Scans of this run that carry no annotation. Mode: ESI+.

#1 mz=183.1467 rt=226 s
m/z 97.971 (12); 100.076 (14); 105.092 (15); 121.063 (9); 123.047 (13); 140.118 (12); 141.052 (12); 153.146 (9); 155.128 (9); 155.945 (10); 156.139 (92); 157.139 (22); 158.142 (7); 159.929 (10); 163.022 (14); 170.054 (11); 180.935 (8); 183.149 (100).

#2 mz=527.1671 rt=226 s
m/z 107.088 (20); 109.031 (19); 153.056 (20); 154.066 (18); 165.930 (22); 181.048 (100); 185.081 (18); 199.064 (18); 207.073 (18); 249.109 (21); 267.151 (18); 319.129 (18); 320.151 (19); 321.138 (19); 343.100 (45); 347.184 (19); 367.125 (18); 375.142 (18).

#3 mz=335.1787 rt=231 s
m/z 90.047 (16); 91.992 (14); 126.063 (16); 131.085 (13); 167.078 (14); 189.078 (14); 239.143 (16); 248.165 (16); 255.088 (16); 263.113 (15); 269.081 (15); 283.102 (14); 301.219 (16); 313.029 (16); 315.089 (19); 318.145 (22); 333.165 (18); 335.182 (100).

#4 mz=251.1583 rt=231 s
m/z 110.087 (52); 135.068 (50); 139.074 (49); 146.060 (63); 149.131 (60); 167.098 (49); 185.125 (50); 187.175 (59); 189.130 (59); 194.061 (63); 211.097 (41); 213.071 (59); 213.114 (48); 215.069 (48); 231.162 (50); 235.772 (52); 249.146 (100); 249.301 (48).

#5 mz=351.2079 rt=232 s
m/z 128.965 (54); 160.819 (54); 187.118 (48); 210.756 (51); 215.104 (65); 235.088 (75); 245.048 (55); 251.746 (55); 254.269 (48); 293.138 (100); 295.995 (63); 300.318 (63); 311.050 (56); 314.207 (48); 331.188 (55); 341.128 (53); 348.026 (59); 349.199 (88).

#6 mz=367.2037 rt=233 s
m/z 95.048 (13); 110.975 (15); 150.144 (15); 151.070 (15); 161.061 (14); 248.089 (15); 251.121 (38); 291.155 (13); 296.152 (15); 309.169 (14); 310.173 (14); 329.242 (14); 333.245 (13); 334.125 (14); 365.135 (83); 365.193 (44); 365.231 (20); 367.208 (100).

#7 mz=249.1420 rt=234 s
m/z 135.052 (31); 136.051 (17); 147.115 (34); 173.081 (29); 183.965 (39); 189.092 (51); 191.106 (40); 195.041 (38); 203.083 (37); 207.096 (32); 209.072 (40); 211.060 (25); 220.990 (37); 223.090 (37); 224.001 (40); 233.160 (22); 247.129 (100); 247.168 (32).

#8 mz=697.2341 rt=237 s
m/z 105.065 (13); 181.053 (15); 205.088 (14); 253.004 (13); 259.141 (15); 265.142 (13); 297.177 (14); 305.153 (14); 323.142 (24); 323.679 (15); 343.205 (16); 351.201 (13); 433.268 (14); 641.381 (14); 676.240 (14); 693.202 (14); 695.229 (18); 697.243 (100).

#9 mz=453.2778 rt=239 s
m/z 123.084 (18); 184.076 (17); 264.080 (23); 319.133 (18); 340.680 (18); 349.294 (17); 357.190 (18); 378.140 (23); 384.101 (18); 384.140 (18); 415.213 (18); 426.722 (18); 435.277 (17); 450.543 (20); 451.185 (19); 451.227 (51); 451.268 (75); 453.274 (100).

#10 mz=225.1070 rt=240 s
m/z 80.071 (26); 107.086 (16); 127.074 (46); 133.102 (20); 139.076 (27); 141.088 (17); 142.969 (27); 155.113 (22); 179.071 (28); 189.124 (23); 191.979 (18); 205.099 (22); 205.131 (22); 206.793 (28); 207.102 (24); 209.156 (41); 223.126 (26); 225.111 (100).

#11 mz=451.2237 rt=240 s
m/z 139.823 (28); 171.102 (38); 205.091 (30); 225.107 (27); 228.148 (31); 235.122 (30); 249.112 (27); 249.147 (46); 272.109 (35); 313.100 (29); 353.164 (35); 357.074 (28); 371.190 (30); 395.168 (28); 424.714 (33); 431.226 (37); 431.686 (32); 449.250 (100).

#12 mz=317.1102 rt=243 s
m/z 124.990 (61); 126.016 (65); 129.080 (61); 149.060 (100); 153.087 (56); 173.878 (66); 225.072 (68); 225.113 (66); 233.118 (61); 241.166 (62); 252.093 (69); 253.112 (58); 272.014 (86); 291.039 (100); 292.036 (75); 293.089 (73); 309.105 (58); 315.204 (56).

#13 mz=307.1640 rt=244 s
m/z 107.049 (100); 117.070 (42); 121.068 (36); 131.047 (72); 156.119 (37); 171.118 (34); 193.014 (36); 202.129 (38); 209.112 (33); 230.068 (41); 231.141 (37); 249.068 (46); 267.126 (36); 269.800 (40); 281.116 (36); 289.171 (33); 291.198 (66); 305.169 (34).

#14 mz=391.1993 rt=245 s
m/z 99.856 (62); 137.062 (55); 149.024 (53); 209.080 (51); 213.112 (55); 283.166 (49); 298.675 (49); 299.150 (55); 300.211 (51); 306.050 (61); 312.125 (57); 327.083 (54); 338.245 (56); 347.232 (56); 371.150 (73); 371.214 (49); 373.190 (80); 389.190 (100).

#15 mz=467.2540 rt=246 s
m/z 136.083 (25); 151.057 (27); 169.116 (34); 195.088 (25); 207.105 (26); 213.053 (25); 234.088 (27); 247.162 (27); 249.084 (35); 264.759 (27); 273.115 (33); 296.995 (27); 297.126 (30); 328.160 (25); 406.227 (27); 421.312 (33); 435.250 (32); 465.246 (100).

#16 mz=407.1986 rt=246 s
m/z 150.073 (20); 153.094 (20); 177.095 (25); 181.045 (19); 183.104 (23); 207.045 (19); 218.841 (19); 230.125 (26); 233.075 (19); 245.139 (20); 273.118 (24); 300.046 (25); 315.188 (24); 389.227 (22); 391.211 (21); 391.237 (37); 405.211 (53); 407.203 (100).

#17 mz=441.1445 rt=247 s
m/z 103.041 (13); 161.061 (14); 170.922 (13); 202.125 (15); 233.108 (16); 235.167 (13); 237.146 (13); 247.115 (14); 257.107 (14); 264.138 (14); 303.134 (15); 307.221 (14); 329.112 (13); 353.154 (18); 425.148 (14); 438.703 (18); 439.263 (19); 441.151 (100).

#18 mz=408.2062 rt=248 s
m/z 153.055 (65); 172.043 (71); 185.054 (73); 211.786 (55); 245.036 (63); 251.143 (100); 252.131 (56); 267.164 (62); 331.148 (55); 331.173 (55); 353.169 (63); 364.422 (73); 364.882 (70); 387.255 (70); 389.232 (56); 391.264 (58); 405.219 (95); 408.201 (76).

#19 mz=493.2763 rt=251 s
m/z 162.048 (27); 195.066 (28); 211.097 (27); 221.064 (27); 225.071 (34); 293.135 (34); 303.183 (36); 337.148 (27); 394.127 (32); 414.930 (29); 427.721 (28); 457.289 (34); 459.279 (28); 473.214 (29); 477.262 (27); 478.286 (27); 491.257 (59); 493.279 (100).

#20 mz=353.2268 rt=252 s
m/z 111.084 (7); 161.129 (7); 162.129 (6); 165.100 (8); 194.860 (6); 195.122 (6); 222.063 (8); 225.131 (6); 238.097 (7); 241.086 (6); 281.730 (6); 293.214 (6); 296.108 (7); 299.208 (7); 307.169 (7); 333.201 (6); 335.261 (6); 351.213 (100).

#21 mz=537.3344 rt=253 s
m/z 115.056 (32); 161.995 (32); 198.057 (32); 203.063 (34); 212.981 (32); 213.068 (32); 268.174 (34); 295.139 (36); 315.131 (36); 318.245 (34); 432.481 (36); 445.193 (32); 456.128 (32); 498.495 (35); 506.143 (41); 507.514 (45); 535.319 (67); 537.338 (100).

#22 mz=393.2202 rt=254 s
m/z 78.949 (31); 97.067 (22); 149.025 (24); 153.050 (29); 169.121 (22); 223.099 (31); 224.096 (25); 259.103 (25); 293.211 (24); 333.220 (35); 339.231 (27); 355.102 (24); 359.245 (31); 374.203 (22); 375.131 (24); 384.054 (31); 391.210 (100); 393.225 (62).

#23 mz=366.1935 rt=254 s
m/z 114.958 (36); 127.073 (38); 195.098 (100); 214.194 (41); 223.123 (33); 223.179 (43); 267.162 (40); 274.188 (41); 304.197 (35); 306.190 (50); 326.831 (34); 330.215 (39); 347.225 (34); 348.784 (34); 349.141 (39); 351.246 (36); 363.181 (41); 366.196 (62).

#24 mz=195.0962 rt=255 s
m/z 109.108 (11); 134.043 (12); 135.051 (24); 148.988 (7); 159.117 (14); 163.038 (10); 170.184 (11); 171.027 (11); 177.134 (17); 180.876 (4); 184.092 (13); 185.992 (12); 186.109 (16); 193.085 (13); 193.112 (22); 193.133 (12); 195.100 (100).

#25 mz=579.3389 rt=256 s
m/z 137.104 (35); 141.090 (36); 183.072 (30); 229.036 (40); 240.126 (31); 260.097 (31); 317.113 (29); 337.115 (29); 362.207 (28); 365.128 (40); 381.219 (31); 423.128 (28); 437.233 (28); 561.298 (28); 564.292 (31); 574.679 (31); 577.189 (47); 577.318 (100).

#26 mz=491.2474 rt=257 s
m/z 201.766 (86); 203.106 (73); 206.979 (78); 207.065 (75); 221.091 (75); 240.126 (81); 279.141 (80); 283.129 (75); 314.044 (92); 331.083 (75); 335.093 (90); 335.137 (81); 336.111 (76); 357.107 (71); 379.190 (81); 397.240 (100); 427.228 (73); 431.223 (95).

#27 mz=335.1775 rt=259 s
m/z 78.919 (11); 123.038 (8); 133.100 (11); 137.060 (9); 151.004 (11); 159.077 (8); 168.054 (11); 171.100 (9); 207.142 (8); 256.770 (9); 273.148 (10); 293.248 (9); 296.074 (11); 299.174 (9); 315.192 (9); 333.167 (16); 333.198 (10); 335.182 (100).

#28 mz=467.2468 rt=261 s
m/z 109.065 (33); 111.117 (30); 162.066 (28); 162.954 (29); 208.109 (37); 240.135 (34); 251.157 (31); 255.080 (33); 261.119 (30); 281.140 (31); 294.145 (30); 309.152 (54); 431.294 (31); 447.258 (29); 449.253 (39); 464.176 (35); 465.246 (84); 465.275 (100).

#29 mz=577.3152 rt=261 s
m/z 113.966 (77); 153.045 (74); 231.059 (94); 231.104 (75); 249.103 (80); 265.106 (66); 271.103 (66); 293.180 (74); 308.084 (100); 323.210 (78); 337.104 (68); 337.210 (82); 348.138 (71); 365.145 (82); 367.827 (86); 425.161 (83); 439.125 (72); 575.306 (69).

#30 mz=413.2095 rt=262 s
m/z 128.119 (11); 133.107 (11); 135.077 (13); 143.114 (11); 176.024 (15); 197.003 (14); 207.031 (11); 236.139 (11); 259.209 (18); 277.173 (11); 279.161 (11); 363.215 (12); 373.129 (12); 397.168 (17); 403.241 (11); 411.194 (32); 411.243 (20); 413.215 (100).

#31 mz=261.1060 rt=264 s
m/z 107.051 (9); 109.102 (10); 115.843 (10); 120.840 (8); 159.117 (8); 175.069 (8); 180.948 (10); 183.132 (5); 203.109 (10); 206.084 (10); 210.158 (6); 225.774 (6); 231.819 (8); 241.104 (8); 245.073 (8); 258.891 (11); 259.119 (13); 261.110 (100).

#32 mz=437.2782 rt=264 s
m/z 127.075 (12); 175.172 (10); 208.129 (11); 228.121 (11); 239.097 (11); 249.043 (12); 251.180 (11); 261.112 (11); 267.161 (12); 324.170 (15); 373.991 (14); 400.220 (12); 409.226 (11); 422.215 (11); 434.268 (11); 435.226 (17); 435.270 (52); 437.283 (100).

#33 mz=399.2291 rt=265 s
m/z 125.091 (62); 141.097 (94); 153.033 (73); 181.120 (76); 207.025 (67); 210.161 (71); 242.847 (73); 243.204 (65); 247.078 (83); 261.212 (70); 311.092 (67); 330.149 (70); 334.081 (100); 342.114 (83); 345.239 (65); 380.128 (71); 383.122 (75); 397.216 (83).

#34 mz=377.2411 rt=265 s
m/z 125.091 (39); 130.987 (42); 143.059 (47); 217.141 (100); 218.143 (69); 221.118 (41); 226.100 (52); 227.128 (39); 240.076 (45); 248.080 (49); 257.085 (40); 306.820 (44); 313.184 (46); 341.194 (40); 359.246 (80); 360.259 (65); 375.204 (69); 377.236 (55).

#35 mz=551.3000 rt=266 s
m/z 203.052 (44); 251.152 (51); 252.121 (47); 290.976 (47); 304.155 (56); 307.148 (46); 335.173 (44); 350.235 (49); 377.200 (46); 385.127 (46); 417.147 (50); 440.155 (59); 493.277 (69); 494.271 (48); 533.306 (46); 538.504 (45); 542.186 (47); 549.303 (100).

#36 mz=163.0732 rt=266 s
m/z 105.033 (100); 122.052 (52); 131.057 (42); 135.091 (39); 143.999 (33); 145.102 (19).

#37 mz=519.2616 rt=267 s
m/z 177.058 (73); 219.098 (56); 249.143 (57); 278.121 (56); 293.177 (100); 303.191 (57); 315.223 (56); 369.153 (57); 369.226 (54); 441.273 (60); 462.146 (56); 465.232 (58); 480.487 (67); 486.281 (63); 487.269 (73); 499.293 (59); 500.272 (54); 517.278 (70).

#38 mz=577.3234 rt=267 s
m/z 139.071 (17); 187.112 (18); 189.130 (16); 282.145 (20); 303.150 (16); 304.083 (16); 335.185 (17); 337.106 (30); 337.154 (27); 359.677 (16); 365.138 (42); 369.195 (16); 391.217 (17); 506.139 (21); 538.361 (18); 575.269 (33); 575.313 (33); 577.324 (100).

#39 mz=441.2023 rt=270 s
m/z 159.137 (7); 179.002 (6); 180.849 (6); 209.155 (6); 214.966 (6); 261.111 (10); 261.151 (7); 288.969 (9); 291.118 (6); 320.896 (7); 381.212 (6); 383.262 (6); 393.235 (11); 401.121 (6); 425.223 (7); 439.181 (8); 439.227 (9); 441.207 (100).

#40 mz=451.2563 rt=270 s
m/z 100.079 (22); 105.069 (16); 193.086 (17); 245.186 (16); 249.150 (19); 251.117 (19); 261.108 (19); 262.113 (18); 279.204 (18); 291.156 (16); 335.186 (28); 338.095 (16); 413.242 (17); 419.309 (16); 421.194 (18); 448.243 (18); 449.252 (49); 451.263 (100).

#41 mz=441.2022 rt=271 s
m/z 107.049 (93); 141.085 (70); 165.128 (73); 165.989 (75); 189.089 (85); 197.112 (68); 205.145 (87); 233.081 (100); 261.112 (85); 283.149 (73); 291.210 (87); 334.118 (75); 357.074 (70); 423.189 (78); 425.272 (78); 431.141 (75); 438.504 (70); 439.237 (85).

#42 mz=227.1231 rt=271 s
m/z 99.042 (33); 119.081 (28); 143.107 (29); 146.959 (21); 149.046 (28); 160.991 (25); 167.067 (30); 172.804 (18); 175.143 (32); 186.955 (18); 197.008 (33); 199.115 (33); 204.117 (25); 207.140 (32); 209.150 (21); 225.088 (39); 225.143 (34); 227.124 (100).

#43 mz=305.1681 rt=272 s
m/z 107.091 (64); 125.098 (78); 137.064 (88); 178.103 (79); 199.036 (62); 203.075 (72); 225.039 (60); 245.123 (71); 251.036 (28); 268.148 (64); 273.168 (28); 284.060 (83); 285.102 (57); 285.219 (69); 291.091 (59); 291.217 (100); 303.011 (52); 303.157 (93).

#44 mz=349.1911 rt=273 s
m/z 105.032 (57); 134.004 (51); 135.052 (58); 189.132 (55); 224.087 (49); 229.084 (53); 239.130 (45); 246.106 (63); 264.736 (46); 269.299 (63); 283.085 (45); 315.230 (59); 317.078 (59); 328.661 (55); 331.198 (62); 331.271 (50); 333.270 (45); 339.388 (100).

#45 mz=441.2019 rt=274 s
m/z 107.877 (8); 119.081 (8); 144.111 (7); 183.067 (7); 225.110 (8); 227.055 (7); 246.140 (7); 260.219 (8); 261.101 (18); 266.810 (8); 345.972 (8); 349.048 (8); 369.133 (9); 373.233 (8); 388.128 (9); 439.185 (20); 439.240 (13); 441.205 (100).

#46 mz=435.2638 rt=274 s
m/z 161.992 (22); 181.119 (22); 187.131 (22); 196.107 (21); 197.123 (25); 223.126 (23); 241.048 (22); 291.196 (21); 297.143 (20); 311.123 (25); 319.222 (23); 321.181 (20); 361.181 (20); 374.198 (21); 417.252 (22); 433.214 (58); 433.260 (32); 435.269 (100).

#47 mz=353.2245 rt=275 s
m/z 90.049 (10); 105.067 (11); 107.078 (7); 110.931 (8); 119.087 (8); 183.024 (9); 192.962 (11); 193.119 (8); 225.116 (9); 249.914 (9); 258.031 (9); 299.167 (10); 317.248 (8); 324.682 (9); 331.083 (11); 344.161 (14); 351.210 (17); 353.226 (100).

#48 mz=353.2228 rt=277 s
m/z 105.028 (41); 110.973 (47); 143.126 (48); 152.804 (37); 167.046 (43); 183.099 (56); 187.159 (53); 229.796 (45); 244.043 (37); 251.162 (36); 269.009 (38); 283.092 (36); 297.188 (36); 315.192 (44); 324.105 (41); 333.209 (49); 335.213 (40); 351.215 (100).

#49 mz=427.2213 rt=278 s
m/z 151.084 (36); 169.088 (28); 199.106 (31); 237.155 (30); 245.139 (30); 260.164 (30); 267.285 (34); 299.811 (31); 353.929 (30); 361.045 (33); 370.140 (34); 370.424 (30); 399.174 (31); 411.237 (36); 411.286 (29); 412.214 (36); 425.166 (35); 425.252 (100).

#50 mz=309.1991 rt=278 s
m/z 99.081 (31); 137.058 (27); 147.115 (25); 149.102 (34); 163.121 (37); 182.913 (23); 219.039 (27); 227.176 (28); 251.158 (28); 270.879 (25); 274.198 (24); 291.174 (35); 293.166 (26); 293.204 (25); 306.904 (24); 307.144 (36); 307.188 (100); 307.665 (27).

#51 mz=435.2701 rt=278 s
m/z 151.116 (8); 167.070 (13); 207.105 (9); 225.077 (8); 235.087 (8); 275.122 (8); 321.106 (9); 348.201 (8); 349.234 (8); 374.314 (9); 391.249 (8); 401.228 (8); 403.164 (8); 415.253 (8); 418.272 (12); 419.284 (13); 433.254 (25); 435.271 (100).

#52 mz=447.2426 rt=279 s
m/z 104.965 (69); 137.093 (64); 139.078 (100); 167.078 (59); 169.904 (60); 176.053 (94); 179.079 (80); 201.046 (60); 206.155 (70); 259.144 (63); 282.048 (79); 310.057 (71); 315.163 (69); 389.118 (64); 401.013 (71); 411.047 (64); 433.238 (67); 444.244 (63).

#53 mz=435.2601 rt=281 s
m/z 143.109 (44); 180.082 (43); 187.110 (38); 210.083 (40); 215.141 (39); 233.113 (41); 265.106 (43); 280.116 (39); 317.163 (43); 339.942 (43); 348.160 (41); 357.341 (50); 401.236 (58); 423.128 (52); 433.215 (90); 433.254 (100); 433.516 (76); 433.702 (49).

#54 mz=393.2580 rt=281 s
m/z 109.071 (36); 133.104 (36); 147.043 (38); 175.032 (65); 202.103 (44); 251.177 (37); 255.177 (35); 282.155 (37); 306.932 (36); 315.874 (43); 324.686 (37); 331.014 (41); 349.163 (39); 361.162 (36); 379.217 (39); 391.171 (46); 391.249 (100); 393.261 (96).

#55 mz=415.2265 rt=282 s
m/z 97.100 (82); 162.101 (40); 201.029 (39); 208.114 (50); 227.134 (100); 233.078 (42); 273.115 (46); 279.098 (45); 295.228 (40); 306.827 (47); 358.124 (43); 363.249 (60); 371.225 (40); 397.222 (99); 398.233 (50); 399.245 (90); 413.144 (43); 413.240 (84).

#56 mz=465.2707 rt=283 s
m/z 110.029 (48); 163.116 (42); 174.002 (52); 221.106 (49); 239.136 (73); 241.104 (44); 251.136 (44); 289.216 (48); 295.167 (45); 347.236 (45); 352.145 (57); 355.174 (45); 364.050 (48); 409.233 (51); 447.239 (61); 462.261 (48); 463.275 (100); 463.298 (87).

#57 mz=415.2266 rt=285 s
m/z 125.097 (88); 129.026 (81); 148.056 (88); 209.069 (79); 225.947 (100); 283.068 (93); 289.155 (72); 301.789 (81); 327.101 (100); 339.032 (78); 361.226 (93); 366.736 (84); 377.269 (81); 377.451 (78); 385.197 (74); 394.171 (76); 413.256 (84); 413.334 (76).

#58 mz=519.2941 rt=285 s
m/z 153.121 (76); 185.135 (79); 262.110 (81); 278.144 (77); 279.939 (76); 287.286 (73); 289.196 (87); 312.705 (76); 313.205 (82); 329.112 (79); 379.251 (89); 403.116 (77); 478.338 (84); 480.483 (89); 501.285 (79); 502.321 (77); 517.264 (100); 517.310 (87).

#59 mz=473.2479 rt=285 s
m/z 138.066 (27); 161.061 (30); 205.085 (27); 227.060 (41); 231.125 (31); 233.079 (28); 240.020 (34); 263.081 (30); 271.154 (27); 281.133 (30); 289.118 (28); 297.201 (33); 312.167 (27); 388.670 (31); 455.223 (28); 470.077 (27); 471.198 (100); 473.245 (39).

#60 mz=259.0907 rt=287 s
m/z 97.989 (38); 129.064 (54); 138.026 (51); 151.101 (13); 174.078 (54); 177.060 (33); 205.110 (46); 219.210 (47); 226.174 (11); 227.064 (36); 236.095 (59); 237.112 (47); 248.224 (59); 250.175 (47); 254.300 (18); 257.066 (29); 257.238 (36); 259.090 (100).

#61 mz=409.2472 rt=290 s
m/z 144.836 (29); 155.111 (29); 158.104 (29); 165.097 (29); 191.103 (27); 209.040 (33); 217.147 (27); 232.944 (26); 258.959 (27); 293.180 (28); 307.145 (28); 311.218 (31); 318.966 (29); 393.224 (35); 401.248 (28); 407.159 (36); 407.238 (100); 409.252 (90).

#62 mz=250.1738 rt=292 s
m/z 124.942 (71); 128.060 (76); 137.058 (80); 165.128 (63); 182.077 (80); 186.854 (24); 205.122 (88); 207.171 (80); 208.916 (88); 213.126 (76); 233.203 (78); 248.121 (100).

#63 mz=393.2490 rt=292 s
m/z 95.048 (67); 133.063 (61); 135.107 (54); 149.128 (56); 150.032 (72); 167.034 (57); 209.155 (94); 212.116 (56); 245.058 (52); 265.106 (52); 298.173 (57); 341.246 (58); 351.216 (70); 357.190 (61); 360.251 (61); 391.178 (62); 391.208 (100); 391.240 (57).

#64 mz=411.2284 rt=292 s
m/z 102.890 (18); 135.121 (17); 150.105 (25); 155.103 (19); 173.134 (21); 179.074 (20); 191.962 (20); 195.099 (17); 211.166 (18); 280.196 (18); 282.195 (25); 315.216 (18); 365.183 (17); 385.194 (17); 391.174 (20); 409.210 (22); 409.254 (29); 411.234 (100).

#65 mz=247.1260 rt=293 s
m/z 109.872 (15); 135.001 (28); 135.052 (15); 137.940 (16); 145.040 (17); 145.104 (17); 179.042 (20); 183.115 (14); 185.038 (16); 202.168 (22); 216.115 (25); 227.248 (23); 231.056 (21); 245.097 (16); 245.157 (14); 247.129 (100).

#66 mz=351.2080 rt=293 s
m/z 109.029 (16); 141.090 (21); 161.137 (14); 171.102 (13); 185.805 (17); 196.010 (15); 211.143 (16); 219.174 (14); 225.795 (14); 255.082 (21); 259.161 (13); 259.212 (17); 266.102 (14); 293.217 (18); 322.156 (21); 349.151 (16); 349.242 (17); 351.213 (100).

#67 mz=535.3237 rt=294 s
m/z 114.106 (25); 182.959 (24); 221.156 (23); 222.066 (20); 243.105 (26); 310.075 (19); 418.262 (19); 476.282 (21); 498.373 (21); 499.329 (18); 503.138 (18); 505.677 (22); 515.351 (21); 517.341 (21); 532.337 (24); 533.304 (42); 533.392 (21); 535.319 (100).

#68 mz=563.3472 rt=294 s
m/z 123.106 (19); 261.109 (15); 271.040 (16); 271.204 (21); 337.101 (57); 431.302 (14); 443.205 (17); 485.724 (14); 519.275 (15); 531.298 (16); 533.081 (15); 536.073 (15); 547.348 (15); 554.252 (16); 561.260 (20); 561.299 (34); 561.343 (59); 563.354 (100).

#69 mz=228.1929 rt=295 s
m/z 98.870 (19); 111.113 (23); 123.084 (23); 127.075 (22); 137.097 (21); 151.111 (27); 153.817 (28); 157.085 (24); 165.005 (26); 186.960 (19); 194.161 (25); 198.139 (32); 211.163 (22); 213.156 (22); 218.015 (29); 226.124 (27); 226.249 (25); 228.194 (100).

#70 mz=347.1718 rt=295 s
m/z 109.102 (48); 137.100 (55); 165.128 (48); 183.997 (43); 187.118 (45); 193.081 (64); 213.173 (51); 222.089 (42); 232.061 (55); 233.084 (44); 237.134 (48); 307.260 (59); 309.136 (69); 331.224 (41); 338.066 (39); 345.077 (44); 345.132 (43); 345.161 (100).

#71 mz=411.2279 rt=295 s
m/z 133.098 (24); 133.999 (24); 169.080 (25); 183.097 (24); 203.055 (22); 229.157 (20); 255.091 (20); 289.216 (21); 291.343 (28); 299.191 (22); 335.174 (20); 335.210 (22); 345.917 (22); 389.173 (24); 397.283 (20); 408.175 (22); 409.222 (35); 411.234 (100).

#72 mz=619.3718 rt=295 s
m/z 112.976 (45); 161.059 (53); 171.110 (43); 227.137 (53); 249.141 (42); 291.071 (49); 291.152 (42); 323.174 (53); 337.113 (52); 359.126 (48); 379.124 (50); 464.275 (48); 576.632 (47); 606.680 (44); 616.335 (52); 616.949 (50); 617.331 (100); 617.368 (54).

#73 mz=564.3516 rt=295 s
m/z 235.134 (53); 255.034 (48); 290.212 (47); 337.103 (76); 347.206 (55); 365.187 (54); 366.138 (48); 422.142 (52); 479.171 (56); 501.207 (48); 502.224 (47); 527.279 (55); 547.259 (57); 561.256 (51); 561.347 (75); 562.272 (58); 562.339 (69); 564.357 (100).

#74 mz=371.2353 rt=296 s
m/z 121.055 (43); 144.113 (39); 147.123 (34); 196.029 (37); 261.151 (35); 261.183 (34); 290.050 (38); 293.061 (33); 323.146 (38); 325.113 (34); 335.174 (35); 345.195 (46); 349.119 (44); 352.215 (40); 353.192 (33); 355.214 (54); 357.171 (47); 369.214 (100).

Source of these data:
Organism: Homo sapiens
MS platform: maXis
Sample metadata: material: skin swab
Project: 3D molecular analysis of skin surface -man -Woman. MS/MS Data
